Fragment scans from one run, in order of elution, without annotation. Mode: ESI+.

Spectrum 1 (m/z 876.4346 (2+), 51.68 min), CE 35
strong (>30%): 832.7155 854.0757 857.5801 463.1847 574.6922 831.4736 627.6591 816.3339 747.3319 1391.9845

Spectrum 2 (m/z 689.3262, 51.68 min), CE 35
strong (>30%): 657.3392 671.5143 645.1840 670.8727
medium (5-30%): 679.6732 543.3755 524.2408 531.3550 421.1703 663.8424 599.2697 517.6942 542.7382 652.8336 618.4250 601.3279 544.1629 579.2962

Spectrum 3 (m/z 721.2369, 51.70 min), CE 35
strong (>30%): 271.0749 433.0828
medium (5-30%): 559.1918

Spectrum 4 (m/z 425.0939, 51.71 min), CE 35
strong (>30%): 406.4222 407.3101
medium (5-30%): 362.9699 243.1342 229.0509 380.1086 154.0470 278.0958 378.4430 383.1449 165.0322 394.1267 216.0198 245.1054 280.0423 365.1866 344.3138 236.1653

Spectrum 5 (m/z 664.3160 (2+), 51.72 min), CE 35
strong (>30%): 631.3184 452.0741 632.4261 479.2350
medium (5-30%): 903.0433 451.3340 477.2386 598.1224 478.3904 518.2613 645.3398 611.2041 386.2089 385.2944 453.0109 901.0002
weak (<5%): 597.4784 902.3030

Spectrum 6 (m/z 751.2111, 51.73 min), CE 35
strong (>30%): 519.1571 271.1353
medium (5-30%): 433.1168 503.3370

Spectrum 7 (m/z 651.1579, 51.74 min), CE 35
strong (>30%): 271.1092 519.1411
medium (5-30%): 433.1085 565.1758

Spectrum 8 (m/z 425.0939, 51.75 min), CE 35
strong (>30%): 406.2513 407.4175
medium (5-30%): 366.3003 389.4242 397.2731 365.3117 362.2663 346.2425 351.4015 144.9342 337.3690 350.1982 230.8667 298.0658 326.2425 238.0744 311.2199 409.2113

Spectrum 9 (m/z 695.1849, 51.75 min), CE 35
strong (>30%): 315.1471 563.1601
medium (5-30%): 609.0402 299.1280 477.0855
weak (<5%): 519.2355 271.0776

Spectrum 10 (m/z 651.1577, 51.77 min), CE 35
strong (>30%): 271.1010 519.1507
medium (5-30%): 565.0790 433.2146

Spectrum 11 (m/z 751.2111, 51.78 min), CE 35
strong (>30%): 519.1465 271.1010
medium (5-30%): 503.3522 433.2024

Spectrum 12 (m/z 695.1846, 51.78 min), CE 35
strong (>30%): 315.1517 563.1556
medium (5-30%): 609.1117 299.2074
weak (<5%): 477.2796 519.2052

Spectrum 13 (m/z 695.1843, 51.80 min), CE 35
strong (>30%): 315.1364 563.1529
medium (5-30%): 609.0746 299.1394 477.1362
weak (<5%): 519.1989

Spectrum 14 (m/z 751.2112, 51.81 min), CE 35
strong (>30%): 519.1454 271.1009
medium (5-30%): 503.2715
weak (<5%): 433.2000

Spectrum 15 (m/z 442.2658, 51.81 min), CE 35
strong (>30%): 424.5085 295.1216 293.0357 258.8379
medium (5-30%): 262.8700 240.9850 367.8551 425.3426 396.4198 379.1669 410.2529 353.2339 406.3602 163.0419 134.9979 276.8574 415.1925 388.9301

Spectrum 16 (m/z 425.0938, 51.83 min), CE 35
strong (>30%): 407.4080 291.0116 415.2939
medium (5-30%): 380.9570 393.2769 253.2246 377.2706 397.4784 251.0993 410.3233 357.7633 389.0371 271.1413 148.9995 334.0200 352.2453 286.7973 333.0072

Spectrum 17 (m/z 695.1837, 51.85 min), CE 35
strong (>30%): 315.2074 563.1892
medium (5-30%): 609.1320 316.2088 299.2108
weak (<5%): 477.1525 564.2532

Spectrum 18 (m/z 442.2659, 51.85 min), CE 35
strong (>30%): 424.5045 295.0356
medium (5-30%): 292.9797 258.7612 368.0309 252.1876 425.2892 423.8674 402.9754 262.7505 352.1943 338.2922 433.7969 386.9158 309.9762 137.1785 403.7888 398.0471

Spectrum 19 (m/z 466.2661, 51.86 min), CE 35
strong (>30%): 287.1600 295.0131
medium (5-30%): 258.8814 316.9384 233.1992 172.9718 257.1158 448.2279 251.1349 290.0823 269.1227 272.2267 449.0241 154.9112 137.0524 422.0443 217.9545 149.0344

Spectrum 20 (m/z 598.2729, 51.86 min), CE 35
strong (>30%): 424.9787 406.9204 389.0146
medium (5-30%): 248.9264 230.9074 424.2679 303.0140 434.3474
weak (<5%): 406.0309 260.8386

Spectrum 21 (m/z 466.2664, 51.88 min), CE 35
strong (>30%): 287.1509
medium (5-30%): 268.9951 173.0865 251.0856 317.0440 448.3532 295.0922 281.1602 290.1684 258.8544 272.1117 218.1073 203.1073 200.0218 299.2529 419.1481 263.0049 359.2042

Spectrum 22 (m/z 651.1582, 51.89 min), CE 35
strong (>30%): 271.1236 519.1916
medium (5-30%): 520.2139 272.1497 565.1594
weak (<5%): 475.1640 433.1451

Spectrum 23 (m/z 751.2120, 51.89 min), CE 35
strong (>30%): 519.1045 271.0963
medium (5-30%): 503.2975

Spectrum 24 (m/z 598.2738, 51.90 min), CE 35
strong (>30%): 425.0113 406.9152 388.9639
medium (5-30%): 248.9161 424.4047 230.8961 434.2665 406.2040 303.1049 580.3940
weak (<5%): 416.3704 320.8709

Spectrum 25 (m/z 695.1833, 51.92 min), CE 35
strong (>30%): 315.1683 563.1639
medium (5-30%): 609.1322 316.1906 299.1490 564.2541
weak (<5%): 477.1549

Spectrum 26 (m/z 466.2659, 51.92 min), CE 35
strong (>30%): 287.1619 295.0105
medium (5-30%): 448.3490 258.8812 317.0053 422.2686 233.1323 173.0865 449.2716 447.1156 438.4685 179.1200 269.2061 272.0318 221.1358 203.1020 394.3894 380.1320

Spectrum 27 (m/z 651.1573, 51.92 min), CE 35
strong (>30%): 271.1160 519.1937
medium (5-30%): 565.1281
weak (<5%): 272.1205 433.1403 520.1732

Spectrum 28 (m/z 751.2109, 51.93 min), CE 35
strong (>30%): 519.1268 271.0945
medium (5-30%): 503.2056

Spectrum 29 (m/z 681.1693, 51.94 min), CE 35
strong (>30%): 301.1143 549.1306
medium (5-30%): 286.1609 595.0716 463.2026

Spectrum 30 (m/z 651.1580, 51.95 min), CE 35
strong (>30%): 271.1266 519.1569
medium (5-30%): 565.1224
weak (<5%): 433.1505 520.1784 475.1764

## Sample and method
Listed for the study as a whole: Petroselinum crispum, blank sample
MS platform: LTQ-FT (Thermo Fisher Scientific)
Sample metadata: cultivar: Paramount; treatment: cultivation shelf grown; tissue: shoot; organism: Petroselinum crispum
Title: LC-MS analysis of parsley
